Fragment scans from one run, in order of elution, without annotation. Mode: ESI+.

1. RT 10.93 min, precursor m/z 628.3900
m/z	rel. int.
133.0848	100
177.1128	40
221.1398	53
233.1789	46
283.1811	39
375.2372	38
388.3159	42
418.2460	40
424.2248	38
567.3297	59

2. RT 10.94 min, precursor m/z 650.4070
m/z	rel. int.
101.0658	62
117.0899	100
280.1991	86
301.0847	69
355.1781	59
368.0457	53
385.1924	67
498.8927	52
553.8834	53
641.8672	91

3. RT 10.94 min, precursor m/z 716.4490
m/z	rel. int.
159.1425	1
381.1736	1
419.2288	1
575.5309	1
592.7437	1
636.7442	2
658.4031	1
680.4503	1
699.4062	1
716.4579	100

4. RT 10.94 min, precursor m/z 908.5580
m/z	rel. int.
133.0842	26
251.1404	12
313.1787	15
477.2741	16
787.4435	14
788.4572	21
891.5247	14
892.5538	11
896.8377	14
908.5635	100

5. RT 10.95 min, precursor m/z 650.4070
m/z	rel. int.
103.0848	100
221.0638	74
429.7384	85
463.7691	61
527.0958	77
547.9549	72
550.4901	64
551.0916	77
589.3953	61
621.3983	64

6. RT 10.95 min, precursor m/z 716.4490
m/z	rel. int.
115.0803	29
133.0874	85
177.1132	41
289.2443	28
437.2191	36
547.4404	36
643.1632	39
658.3850	48
699.4998	63
699.5356	100

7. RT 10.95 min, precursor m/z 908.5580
m/z	rel. int.
133.0872	9
309.1963	7
329.1728	8
329.2000	7
330.2046	13
441.2753	7
466.5315	8
477.2712	8
787.4672	15
908.5557	100

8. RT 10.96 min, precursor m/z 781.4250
m/z	rel. int.
252.2138	2
380.1584	1
456.2544	1
585.3848	1
661.0029	1
666.3307	1
737.0804	1
741.3557	1
743.4361	1
781.4298	100

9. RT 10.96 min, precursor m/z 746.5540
m/z	rel. int.
89.0622	36
133.0837	34
133.0925	62
177.1109	41
221.1360	30
547.3260	69
547.3468	38
548.3414	29
742.4341	22
746.5630	100

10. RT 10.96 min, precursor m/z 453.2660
m/z	rel. int.
133.1089	27
229.1029	33
242.0951	73
269.0519	24
301.1069	64
385.1797	83
390.2971	36
413.2242	46
425.2219	27
453.2727	100

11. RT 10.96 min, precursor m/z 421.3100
m/z	rel. int.
89.0595	31
133.0883	14
178.1242	9
183.1248	11
239.1499	11
242.2924	9
255.2324	8
324.2937	100
324.3132	13
391.1998	11

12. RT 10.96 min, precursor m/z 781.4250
m/z	rel. int.
101.0559	1
375.1884	2
413.2137	1
481.2669	2
516.3032	1
570.9283	1
619.0475	1
722.4995	1
722.5291	1
781.4327	100

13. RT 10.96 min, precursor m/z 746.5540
m/z	rel. int.
89.0601	24
89.0664	13
133.0802	14
133.0872	24
177.1132	35
265.1750	19
385.1763	13
385.1899	13
547.3300	100
548.3528	15

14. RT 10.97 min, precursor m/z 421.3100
m/z	rel. int.
89.0631	8
100.0431	16
146.9844	8
195.1324	13
226.0616	8
242.2771	11
276.2182	8
287.0809	8
324.2900	100
381.2260	13

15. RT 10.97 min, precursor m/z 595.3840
m/z	rel. int.
127.0433	54
133.0845	46
159.0722	77
175.1448	100
221.1609	57
322.2564	31
345.9741	34
556.2319	29
563.3662	27
575.8808	46

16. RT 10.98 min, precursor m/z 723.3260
m/z	rel. int.
307.2643	68
423.3968	92
550.3536	73
553.3130	86
587.2235	68
587.4263	76
609.0191	89
641.7976	81
689.8824	68
705.4056	100

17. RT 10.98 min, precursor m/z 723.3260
m/z	rel. int.
135.1203	1
175.1356	1
250.1846	1
477.0752	2
485.1180	2
520.2931	3
538.2037	4
540.2836	2
637.1277	2
723.3356	100

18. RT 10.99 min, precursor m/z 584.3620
m/z	rel. int.
133.0875	100

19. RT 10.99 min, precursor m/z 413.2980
m/z	rel. int.
151.1203	46
159.1192	41
196.9324	48
200.1519	34
202.1746	36
213.1733	100
247.2508	54
376.3195	76
377.3241	39
395.3599	84

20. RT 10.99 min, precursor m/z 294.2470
m/z	rel. int.
121.0666	38
126.1297	45
140.1223	43
141.1106	41
151.1518	46
165.0364	36
180.1407	38
188.8834	38
210.1293	100
224.1124	65

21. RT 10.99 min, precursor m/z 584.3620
m/z	rel. int.
89.0606	80
133.0853	100
394.2568	78

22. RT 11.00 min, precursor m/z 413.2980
m/z	rel. int.
135.1204	48
159.1204	100
173.1309	42
185.1404	50
227.1829	43
331.1921	58
357.1726	59
369.2656	45
374.2289	51
395.3719	41

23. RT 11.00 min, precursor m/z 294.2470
m/z	rel. int.
105.0683	100
105.0745	56
128.1087	38
161.1086	57
164.8795	46
169.1076	44
172.0985	37
217.0492	48
279.1073	43
280.1406	42

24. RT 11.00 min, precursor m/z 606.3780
m/z	rel. int.
156.9566	100

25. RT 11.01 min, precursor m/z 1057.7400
m/z	rel. int.
493.4484	1
717.2845	2
774.9540	1
833.4920	2
903.4640	1
950.2304	2
954.6944	2
959.4272	1
1015.7256	2
1057.7252	100

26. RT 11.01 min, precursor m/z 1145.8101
m/z	rel. int.
337.2365	7
703.3167	6
766.2797	5
1017.4701	8
1051.3252	5
1118.4269	7
1120.3164	6
1138.5902	7
1139.5896	8
1145.7977	100

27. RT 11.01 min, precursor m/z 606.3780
m/z	rel. int.
117.0912	100
322.1535	100
583.4161	99

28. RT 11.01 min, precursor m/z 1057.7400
m/z	rel. int.
112.8984	1
188.0046	1
792.0917	1
842.1159	1
896.5346	2
982.8865	1
1046.9071	1
1052.8939	1
1053.5385	1
1057.7255	100

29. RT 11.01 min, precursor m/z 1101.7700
m/z	rel. int.
457.2212	2
669.3826	2
726.9280	2
756.3338	2
899.2604	2
899.4855	2
948.2745	7
1082.9274	4
1091.0569	3
1101.7554	100

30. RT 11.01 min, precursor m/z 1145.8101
m/z	rel. int.
328.9389	35
696.6532	41
790.0191	44
843.4952	37
862.3630	37
920.3525	35
1044.8149	100
1053.7726	39
1088.3341	78
1112.1844	43

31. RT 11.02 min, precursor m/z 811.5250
m/z	rel. int.
270.2816	3
299.1734	3
483.9739	4
487.4118	3
523.2343	4
634.9006	3
678.4554	3
740.4134	3
765.4474	2
811.5330	100

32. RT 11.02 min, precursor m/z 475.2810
m/z	rel. int.
259.0446	38
273.1903	38
285.2363	63
363.8018	40
364.2229	49
435.2059	72
435.2281	85
447.2564	38
448.2707	45
457.3332	100

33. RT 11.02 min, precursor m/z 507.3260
m/z	rel. int.
211.1004	21
224.9450	70
335.1244	10
422.2334	100
422.2518	21
438.2920	14
466.2220	46
466.2332	26
466.3060	12
468.2474	12

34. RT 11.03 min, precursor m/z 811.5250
m/z	rel. int.
227.1389	100
255.1322	44
537.2183	72
600.0278	67
612.9683	64
713.5644	47
726.3613	69
728.5440	58
729.9290	47
738.6428	98

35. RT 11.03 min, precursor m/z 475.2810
m/z	rel. int.
175.0337	31
353.1895	36
378.1550	92
430.2998	50
434.2772	28
435.1874	43
435.2185	62
435.2431	43
457.3254	69
458.3450	100

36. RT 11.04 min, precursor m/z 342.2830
m/z	rel. int.
193.0889	16
204.1026	20
260.1249	20
260.1390	19
261.1905	13
301.0707	19
301.0900	30
302.0738	15
302.0880	13
342.2836	100

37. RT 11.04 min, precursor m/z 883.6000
m/z	rel. int.
458.2644	4
491.4667	4
551.0275	4
578.4844	4
702.7300	8
842.3973	4
863.4741	5
865.7327	4
870.1719	5
883.5969	100

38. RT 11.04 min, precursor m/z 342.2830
m/z	rel. int.
85.0981	39
152.9912	44
255.1256	66
268.9771	73
270.0908	56
300.2428	74
301.0703	41
301.0811	100
302.0782	39
315.2243	39

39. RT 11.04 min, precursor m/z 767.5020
m/z	rel. int.
241.1350	3
273.1777	3
289.6856	9
686.0420	3
701.6943	4
707.3591	3
725.5213	3
740.9022	5
758.4614	3
767.4936	100

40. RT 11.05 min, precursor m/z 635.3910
m/z	rel. int.
166.0902	6
184.0813	14
277.1977	7
385.1904	7
408.2226	6
543.3282	8
606.3502	9
622.3196	7
626.8701	8
635.3864	100

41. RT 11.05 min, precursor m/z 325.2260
m/z	rel. int.
69.0689	18
100.0442	19
157.0979	23
185.1029	21
197.0491	19
226.8872	29
282.2112	18
284.2932	39
285.1058	100
310.1862	72

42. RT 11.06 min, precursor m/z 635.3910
m/z	rel. int.
135.0801	51
177.1089	65
279.0210	96
335.2296	92
385.1823	94
538.3333	100
605.4113	88
606.0598	86
617.4022	55
621.8934	55

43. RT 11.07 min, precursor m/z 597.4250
m/z	rel. int.
89.0561	50
96.0949	100
111.1201	83
133.0857	76
175.0999	52
177.1130	53
270.2580	46
340.2430	42
525.0523	78
597.4308	85

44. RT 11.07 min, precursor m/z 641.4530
m/z	rel. int.
89.0571	42
89.0622	51
117.0900	32
133.0813	43
138.1027	100
177.1195	39
306.2649	34
337.2319	32
515.1634	34
529.2060	33

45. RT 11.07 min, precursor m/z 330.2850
m/z	rel. int.
105.0747	5
133.1022	7
155.0219	3
167.0309	4
191.1738	3
231.2138	6
256.1699	3
263.0352	4
300.2719	3
330.2819	100

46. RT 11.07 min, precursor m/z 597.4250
m/z	rel. int.
84.0933	18
89.0584	47
133.0833	100
133.0921	54
154.0491	26
318.2840	19
427.4073	24
474.3180	18
575.3726	19
597.4193	41

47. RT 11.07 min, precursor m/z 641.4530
m/z	rel. int.
89.0672	92
133.0875	100
177.1080	45
315.2808	52
426.7273	41
597.4623	51
613.3958	44
623.4130	46
633.4025	42
636.0005	47

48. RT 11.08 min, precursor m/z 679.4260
m/z	rel. int.
128.0536	33
431.7216	31
437.3026	31
534.2557	33
538.5032	43
570.3873	35
581.7337	38
622.4185	40
639.9006	40
661.8796	100

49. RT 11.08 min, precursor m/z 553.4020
m/z	rel. int.
87.0489	38
133.0862	100
133.0949	30
326.1541	34
343.1989	33
385.1770	37
399.2133	41
483.8444	80
501.7595	30
547.1989	33

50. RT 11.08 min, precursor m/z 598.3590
m/z	rel. int.
99.1215	16
105.0729	16
117.0922	17
135.1213	13
177.1084	18
193.0392	13
207.1135	19
559.0235	14
562.3562	16
598.3586	100

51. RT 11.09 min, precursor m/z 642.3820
m/z	rel. int.
206.1280	67
295.1950	88
432.7479	65
482.2682	62
508.2393	62
561.2308	73
580.2467	62
607.1558	70
625.3986	73
626.5302	100

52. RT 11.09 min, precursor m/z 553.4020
m/z	rel. int.
133.0870	84
213.1655	34
300.2837	31
359.3893	28
387.1812	51
440.2441	32
495.0620	30
507.1902	43
539.3138	40
553.3939	100

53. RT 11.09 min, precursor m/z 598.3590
m/z	rel. int.
115.0763	67
133.0890	98
297.0453	63
318.2954	67
321.2428	100
385.1916	73
443.2421	53
499.0064	65
527.3889	55
562.3735	78

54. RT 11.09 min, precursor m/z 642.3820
m/z	rel. int.
57.0758	32
131.0824	28
220.1889	44
229.1131	41
323.0073	38
382.2254	32
385.1769	36
577.8297	100
597.4733	30
603.8719	28

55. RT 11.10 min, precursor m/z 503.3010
m/z	rel. int.
99.0802	46
262.1508	42
295.0880	40
326.0169	78
395.1977	49
404.2094	46
448.2829	100
457.3484	40
475.2594	75
486.3550	51

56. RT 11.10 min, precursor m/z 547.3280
m/z	rel. int.
80.9508	41
143.0297	34
167.0968	38
308.2209	39
340.1448	46
444.2233	34
457.1376	34
461.3024	50
468.3002	100
518.3333	34

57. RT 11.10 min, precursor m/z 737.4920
m/z	rel. int.
415.2289	3
444.2111	2
505.0552	1
577.3666	2
600.8854	1
619.4129	2
697.0262	3
719.8005	2
723.5597	1
737.5031	100

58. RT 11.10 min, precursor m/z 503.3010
m/z	rel. int.
59.0502	61
119.0832	32
197.1201	38
208.9044	51
211.1083	48
219.1548	35
367.2878	36
399.1987	39
445.3438	100
463.3255	46

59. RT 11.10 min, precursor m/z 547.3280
m/z	rel. int.
117.0760	71
155.0706	89
344.9331	64
375.0912	62
385.9822	71
391.9053	62
489.2074	62
491.2477	100
518.8215	84
529.4147	80

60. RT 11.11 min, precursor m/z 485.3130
m/z	rel. int.
59.0511	30
117.0939	100
118.0999	15
274.1758	19
331.2100	18
349.3178	15
429.2985	17
447.2988	48
449.3031	19
485.3115	36

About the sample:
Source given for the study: cover crops
Study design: Root exudates of about 19 cover crop species were profiled by untapped LC-MS/MS in data-dependent acquisition mode. Each species has about three replicates, alongside pooled QC and blank samples. The design supports comparing exudate profiles between species.
Preparation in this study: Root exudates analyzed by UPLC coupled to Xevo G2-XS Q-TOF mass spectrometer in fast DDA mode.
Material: root exudate
Title: CoverCrop RootExudates LCMS/MS DDA
